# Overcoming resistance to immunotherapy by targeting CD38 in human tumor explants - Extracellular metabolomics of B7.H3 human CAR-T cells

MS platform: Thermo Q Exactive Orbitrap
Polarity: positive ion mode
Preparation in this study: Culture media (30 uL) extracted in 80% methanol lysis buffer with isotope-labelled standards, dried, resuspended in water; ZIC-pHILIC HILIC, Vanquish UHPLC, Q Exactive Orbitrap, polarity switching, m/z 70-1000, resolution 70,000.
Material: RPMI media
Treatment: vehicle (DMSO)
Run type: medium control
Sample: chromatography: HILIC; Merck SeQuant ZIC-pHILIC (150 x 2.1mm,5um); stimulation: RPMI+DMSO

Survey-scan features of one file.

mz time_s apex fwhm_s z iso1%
593.807 1059 9.5e5 22 - -
605.793 1059 9.5e5 25 - -
740.785 1059 9.2e5 17 - -
659.779 1059 8.5e5 27 - -
102.974 1059 7.7e5 29 - -
594.805 1059 7.2e5 24 - -
709.784 1059 7.1e5 18 - -
380.849 1059 7.0e5 25 - -
824.766 1059 6.9e5 24 - -
532.834 1059 6.7e5 10 - -
939.749 1059 6.4e5 19 - -
292.877 1059 6.1e5 18 - -
128.966 1059 4.4e5 14 - -
413.266 1059 4.1e5 32 - -
448.851 1060 1.6e6 24 - -
910.724 1060 1.2e6 19 - -
128.963 1060 8.5e5 21 - -
656.802 1060 8.3e5 24 - -
888.741 1060 7.7e5 21 - -
583.810 1060 7.4e5 24 - -
170.950 1060 7.2e5 31 - -
761.796 1060 6.1e5 24 - -
765.741 1060 5.3e5 25 - -
466.888 1060 4.3e5 27 - -
770.313 1060 4.0e5 26 - -
357.909 1060 3.9e5 30 - -
699.770 1060 3.6e5 16 - -
694.848 1061 3.1e6 29 - -
105.042 1061 2.6e6 27 - -
707.812 1061 2.0e6 19 - -
727.822 1061 1.6e6 26 - -
696.821 1061 1.6e6 23 - -
932.705 1061 1.6e6 18 - -
813.776 1061 1.2e6 17 - -
581.839 1061 1.2e6 17 - -
499.829 1061 9.3e5 22 - -
862.812 1061 9.3e5 26 - -
885.797 1061 9.2e5 21 - -
531.833 1061 9.1e5 22 - -
487.869 1061 9.0e5 27 - -
674.838 1061 7.7e5 22 - -
169.980 1061 7.2e5 37 - -
835.757 1061 6.8e5 21 - -
926.786 1061 6.7e5 23 - -
435.855 1061 6.4e5 14 - -
739.314 1061 6.3e5 18 2 137
812.305 1061 5.4e5 18 - -
75.201 1061 3.9e5 27 - -
761.295 1061 3.7e5 22 - -
75.200 1061 3.5e5 25 - -
742.758 1063 3.1e6 23 - -
342.886 1063 2.8e6 30 - -
780.803 1063 2.2e6 22 1 20
645.812 1063 1.4e6 8 - -
886.766 1063 1.3e6 15 - -
623.829 1063 1.1e6 21 - -
637.796 1063 1.1e6 21 1 51
169.950 1063 1.1e6 33 - -
488.844 1063 1.1e6 25 - -
699.797 1063 1.1e6 24 1 60
615.814 1063 1.1e6 22 - -
848.720 1063 9.1e5 17 - -
855.766 1063 8.9e5 26 - -
550.839 1063 8.2e5 19 - -
466.842 1063 8.0e5 13 - -
907.779 1063 7.2e5 23 - -
504.850 1063 5.8e5 23 - -
837.723 1063 5.2e5 6 - -
477.847 1063 4.7e5 9 - -
360.897 1063 4.6e5 17 - -
697.322 1063 4.3e5 19 - -
70.754 1063 4.3e5 23 - -
700.769 1063 4.1e5 19 - -
919.739 1063 4.1e5 14 - -
907.277 1063 3.7e5 14 - -
528.889 1063 3.6e5 29 - -
382.879 1064 2.1e6 30 - -
464.859 1064 1.8e6 25 - -
791.794 1064 1.8e6 22 - -
864.785 1064 1.5e6 24 2 52
802.785 1064 1.5e6 19 - -
634.820 1064 1.3e6 14 - -
895.786 1064 1.2e6 22 - -
990.759 1064 1.0e6 24 - -
519.839 1064 8.8e5 19 - -
948.766 1064 7.8e5 26 - -
792.295 1064 5.6e5 13 - -
678.771 1064 5.5e5 18 - -
625.804 1064 5.3e5 7 - -
686.331 1064 4.2e5 15 - -
463.873 1064 3.6e5 15 - -
844.776 1065 3.1e6 24 - -
128.960 1065 2.9e6 32 - -
833.786 1065 1.8e6 22 1 17
866.759 1065 1.3e6 22 - -
234.928 1065 1.2e6 31 - -
729.794 1065 1.2e6 21 - -
274.923 1065 1.2e6 30 - -
717.833 1065 1.0e6 29 1 50
625.787 1065 9.0e5 17 - -
128.945 1065 8.6e5 21 - -
708.313 1065 7.9e5 8 - -
897.758 1065 7.8e5 21 - -
404.887 1065 7.6e5 29 - -
751.774 1065 7.3e5 24 - -
488.870 1065 6.6e5 24 - -
128.968 1065 6.1e5 21 - -
834.286 1065 5.6e5 19 2 53
594.834 1065 5.6e5 22 - -
660.779 1065 5.2e5 13 - -
976.666 1065 4.9e5 14 - -
969.780 1065 4.3e5 19 - -
740.815 1065 3.9e5 25 - -
84.964 1065 3.7e5 23 - -
766.744 1065 3.5e5 7 - -
243.288 1065 3.5e5 31 - -
826.740 1066 2.9e6 23 1 19
928.759 1066 2.9e6 23 - -
875.776 1066 1.3e6 24 - -
950.740 1066 1.3e6 19 - -
571.851 1066 1.2e6 23 1 57
685.829 1066 1.1e6 24 - -
667.793 1066 1.1e6 17 - -
870.703 1066 1.0e6 23 - -
917.767 1066 9.2e5 24 - -
426.869 1066 8.8e5 27 - -
340.860 1066 8.8e5 29 - -
823.296 1066 6.0e5 9 - -
719.304 1066 5.9e5 9 - -
302.905 1066 5.0e5 29 - -
235.014 1066 4.8e5 24 - -
689.775 1066 4.6e5 10 - -
750.304 1066 4.3e5 16 - -
275.031 1066 3.8e5 29 - -
276.914 1067 3.3e6 31 - -
749.802 1067 2.5e6 17 - -
769.812 1067 1.9e6 25 - -
811.804 1067 1.8e6 22 1 21
853.794 1067 1.8e6 22 1 21
954.686 1067 1.2e6 24 - -
866.728 1067 1.1e6 25 - -
603.821 1067 1.0e6 23 - -
526.832 1067 7.9e5 26 - -
465.887 1067 7.3e5 26 - -
317.916 1067 7.3e5 18 - -
731.754 1067 6.6e5 19 - -
959.757 1067 6.1e5 22 - -
762.765 1067 5.3e5 17 - -
337.172 1067 5.0e5 10 - -
815.749 1067 4.6e5 22 - -
634.851 1067 4.3e5 29 - -
77.643 1067 3.8e5 8 - -
72.758 1067 3.7e5 27 - -
80.085 1067 3.6e5 18 - -
979.769 1067 3.6e5 10 - -
70.316 1067 3.6e5 26 - -
242.284 1068 2.2e6 29 - -
687.802 1068 1.7e6 16 - -
665.821 1068 1.6e6 24 - -
274.898 1068 1.5e6 29 - -
771.784 1068 1.2e6 22 - -
643.839 1068 1.1e6 13 - -
758.820 1068 1.1e6 23 - -
612.838 1068 1.1e6 16 - -
937.777 1068 8.6e5 23 - -
781.304 1068 6.4e5 24 - -
721.778 1068 5.8e5 25 - -
572.805 1068 5.0e5 19 - -
845.777 1068 5.0e5 13 - -
908.746 1068 4.3e5 13 - -
403.886 1069 1.4e6 30 - -
541.820 1069 1.1e6 17 - -
842.803 1069 1.1e6 19 - -
442.876 1069 6.4e5 9 - -
854.295 1069 5.5e5 14 2 69
168.954 1069 5.1e5 31 - -
695.851 1069 4.2e5 25 - -
610.865 1071 2.4e6 29 1 14
801.815 1071 6.7e5 27 - -
234.934 1071 6.6e5 31 - -
656.833 1071 6.3e5 23 - -
616.815 1071 5.8e5 32 - -
104.008 1071 5.6e5 33 - -
778.830 1072 2.1e6 29 - -
358.918 1072 1.1e6 30 - -
946.793 1072 6.5e5 27 - -
442.901 1072 4.5e5 29 - -
593.833 1073 1.2e6 26 - -
292.921 1073 6.3e5 30 - -
209.973 1073 4.5e5 36 - -
823.297 1073 3.9e5 6 - -
132.077 1074 3.7e5 22 - -
78.956 1076 9.5e5 5 - -
776.767 1079 4.6e5 9 - -
186.944 1079 3.5e5 8 - -
652.767 1080 1.1e6 9 - -
820.733 1080 5.5e5 8 - -
798.750 1080 5.4e5 9 - -
180.964 1080 4.3e5 18 - -
608.804 1081 1.4e6 10 - -
692.785 1081 1.4e6 9 - -
608.777 1081 1.3e6 10 - -
714.767 1081 1.0e6 10 - -
754.786 1081 9.2e5 9 - -
674.748 1081 9.1e5 13 - -
736.750 1081 5.6e5 13 - -
922.751 1081 4.9e5 10 - -
780.712 1081 4.4e5 8 - -
568.785 1082 2.9e6 10 1 9
502.839 1082 2.0e6 10 - -
524.822 1082 1.7e6 11 - -
670.804 1082 1.5e6 10 - -
648.822 1082 1.3e6 9 - -
564.840 1082 1.3e6 9 - -
542.858 1082 1.2e6 11 - -
732.804 1082 1.0e6 10 - -
630.785 1082 9.6e5 10 - -
816.787 1082 8.3e5 7 - -
838.768 1082 7.0e5 10 - -
710.821 1082 5.0e5 8 - -
626.839 1082 3.4e5 10 - -
440.839 1083 2.7e6 10 - -
480.858 1083 1.7e6 11 - -
586.822 1083 1.6e6 9 - -
546.804 1083 1.5e6 11 - -
436.842 1083 1.0e6 9 - -
690.722 1083 5.7e5 8 - -
224.913 1084 3.3e6 13 - -
268.902 1084 2.2e6 13 - -
518.787 1084 1.8e6 9 - -
456.813 1084 1.5e6 12 - -
584.759 1084 1.5e6 9 - -
312.892 1084 1.4e6 13 - -
330.877 1084 1.4e6 13 - -
540.796 1084 9.7e5 9 - -
686.778 1084 8.3e5 9 - -
374.867 1084 7.7e5 10 - -
562.777 1084 6.9e5 10 - -
602.796 1084 6.8e5 10 - -
708.759 1084 6.8e5 8 - -
646.760 1084 6.4e5 8 - -
730.742 1084 6.1e5 7 - -
624.751 1084 5.8e5 8 - -
668.742 1084 5.2e5 8 - -
664.795 1084 4.9e5 15 - -
814.723 1084 4.6e5 6 - -
832.759 1084 4.2e5 10 - -
130.086 1084 4.1e5 62 - -
770.759 1084 3.8e5 9 - -
228.910 1085 9.1e5 13 - -
518.813 1085 7.7e5 12 - -
624.777 1085 7.6e5 9 - -
452.816 1085 4.2e5 10 - -
684.714 1085 3.4e5 8 - -
434.831 1087 1.5e6 13 - -
496.832 1087 8.8e5 10 - -
600.734 1087 7.0e5 9 - -
580.814 1087 6.0e5 13 - -
748.777 1087 5.2e5 9 - -
578.751 1087 4.5e5 10 - -
556.769 1087 4.3e5 10 - -
746.716 1087 3.6e5 7 - -
140.972 1087 3.5e5 29 - -
144.922 1088 9.9e5 13 - -
144.932 1088 6.4e5 14 - -
494.769 1089 1.8e6 10 - -
308.856 1089 1.6e6 12 - -
132.102 1089 1.3e6 20 - -
534.762 1089 8.1e5 10 - -
558.832 1089 8.1e5 10 - -
346.851 1089 4.6e5 10 - -
640.751 1089 4.5e5 9 - -
496.767 1089 4.3e5 7 - -
352.846 1089 4.3e5 10 - -
430.795 1089 4.2e5 13 - -
160.894 1089 3.9e5 7 - -
680.769 1089 3.9e5 9 - -
718.726 1089 3.4e5 7 - -
428.797 1090 2.4e6 9 - -
350.848 1090 2.4e6 12 - -
404.778 1090 1.1e6 14 - -
202.892 1090 1.1e6 15 - -
450.805 1090 9.4e5 9 - -
472.787 1090 8.7e5 9 - -
444.771 1090 8.6e5 14 - -
284.876 1090 8.5e5 14 - -
80.954 1090 8.3e5 20 - -
240.886 1090 8.0e5 9 - -
328.866 1090 7.8e5 13 - -
512.806 1090 7.2e5 8 - -
534.787 1090 5.8e5 9 - -
412.848 1090 5.7e5 12 - -
574.806 1090 5.7e5 8 - -
618.769 1090 4.9e5 9 - -
596.788 1090 4.9e5 10 - -
488.761 1090 4.6e5 6 - -
616.707 1090 4.5e5 12 - -
702.751 1090 4.2e5 9 - -
428.821 1090 4.1e5 9 - -
550.736 1090 3.9e5 8 - -
216.868 1091 2.2e6 14 - -
338.806 1091 1.6e6 14 - -
366.822 1091 1.4e6 14 - -
510.743 1091 9.1e5 7 - -
382.796 1091 6.5e5 14 - -
218.866 1091 4.7e5 14 - -
466.779 1091 4.7e5 14 - -
344.840 1091 4.7e5 13 - -
244.884 1091 4.2e5 14 - -
406.776 1091 4.0e5 14 - -
612.761 1091 3.6e5 13 - -
526.717 1091 3.5e5 13 - -
83.061 1094 2.9e6 5 - -
105.043 1094 1.8e6 6 - -
79.990 1094 9.1e5 6 - -
81.045 1094 4.3e5 5 - -
298.814 1096 2.1e6 16 - -
124.087 1096 2.0e6 6 - -
300.812 1096 6.4e5 16 - -
202.918 1096 4.1e5 5 - -
420.752 1096 3.6e5 13 - -
340.804 1096 3.6e5 15 - -
122.007 1096 3.5e5 6 - -
178.874 1098 2.6e6 17 - -
250.051 1098 2.1e6 30 - -
96.928 1098 9.7e5 19 - -
337.172 1101 9.3e5 6 - -
202.217 1102 2.1e6 51 - -
202.180 1102 6.8e5 37 1 13
158.154 1102 6.8e5 47 - -
210.089 1104 4.8e5 30 - -
360.170 1109 1.2e6 29 2 36
544.248 1116 4.9e5 36 - -
396.849 1120 3.9e5 20 - -
128.071 1127 2.6e6 97 - -
172.133 1127 2.5e6 35 - -
149.024 1127 6.7e5 38 1 8
132.077 1127 4.9e5 6 - -
171.149 1127 3.9e5 38 - -
146.154 1127 3.6e5 46 - -
149.071 1127 3.6e5 38 - -
263.146 1128 3.3e6 25 1 8
228.196 1128 5.2e5 35 1 14
234.918 1129 1.8e6 14 - -
274.911 1129 1.5e6 14 - -
340.882 1129 8.8e5 13 - -
168.946 1129 7.0e5 42 - -
380.875 1129 5.2e5 6 - -
194.115 1129 4.4e5 13 - -
446.847 1129 3.6e5 5 - -
98.071 1132 1.0e6 6 - -
141.051 1136 3.5e5 70 - -
122.007 1136 3.4e5 5 - -
144.928 1138 2.2e6 26 - -
290.124 1146 2.1e6 54 - -
158.093 1148 3.5e5 70 - -
83.061 1153 1.0e6 28 - -
343.145 1156 2.6e6 32 2 30
168.139 1156 5.4e5 70 1 11
124.087 1158 2.2e6 5 - -
186.944 1158 5.2e5 38 - -
82.014 1158 3.5e5 7 - -
123.041 1160 2.2e6 68 1 11
104.071 1164 1.0e6 40 - -
176.092 1169 9.0e5 70 - -
164.067 1170 1.1e6 68 - -
600.285 1170 7.7e5 41 - -
301.147 1170 5.6e5 68 - -
132.077 1170 4.2e5 10 - -
128.107 1170 4.2e5 70 - -
162.076 1171 1.4e6 70 1 8
147.077 1171 1.3e6 5 - -
130.050 1171 1.1e6 5 - -
309.129 1171 6.5e5 6 - -
342.140 1171 6.4e5 8 - -
222.109 1175 1.8e6 20 1 7
272.113 1176 5.6e5 49 1 14
144.982 1176 3.8e5 41 - -
171.113 1177 2.9e6 70 - -
152.048 1177 6.9e5 70 - -
126.055 1178 8.3e5 125 - -
132.066 1178 7.5e5 70 - -
116.071 1178 6.0e5 70 - -
128.071 1180 2.5e6 12 - -
234.918 1180 2.5e6 5 - -
274.911 1180 2.4e6 5 - -
340.882 1180 1.4e6 5 - -
380.875 1180 8.6e5 5 - -
200.201 1180 6.2e5 70 - -
290.885 1180 4.2e5 5 - -
392.288 1180 3.5e5 125 1 17
125.071 1181 5.1e5 70 - -
88.076 1184 1.6e6 41 - -
74.097 1184 1.4e6 58 - -
104.071 1184 1.3e6 29 1 5
300.646 1193 2.3e6 70 - -
128.071 1194 1.9e6 17 - -
147.077 1194 1.2e6 5 - -
172.133 1196 2.4e6 20 - -
114.092 1196 1.6e6 68 - -
156.077 1196 1.4e6 68 1 7
190.108 1196 4.8e5 68 - -
198.001 1196 4.2e5 65 - -
194.118 1196 3.9e5 29 - -
337.172 1196 3.9e5 29 - -
143.040 1198 1.6e6 68 1 5
239.139 1198 1.5e6 70 - -
377.665 1198 1.3e6 16 - -
374.904 1198 5.7e5 29 1 18
197.017 1198 4.9e5 68 - -
119.040 1198 4.9e5 41 - -
296.926 1198 4.1e5 68 - -
351.938 1198 3.6e5 29 1 16
194.085 1199 5.3e5 68 - -
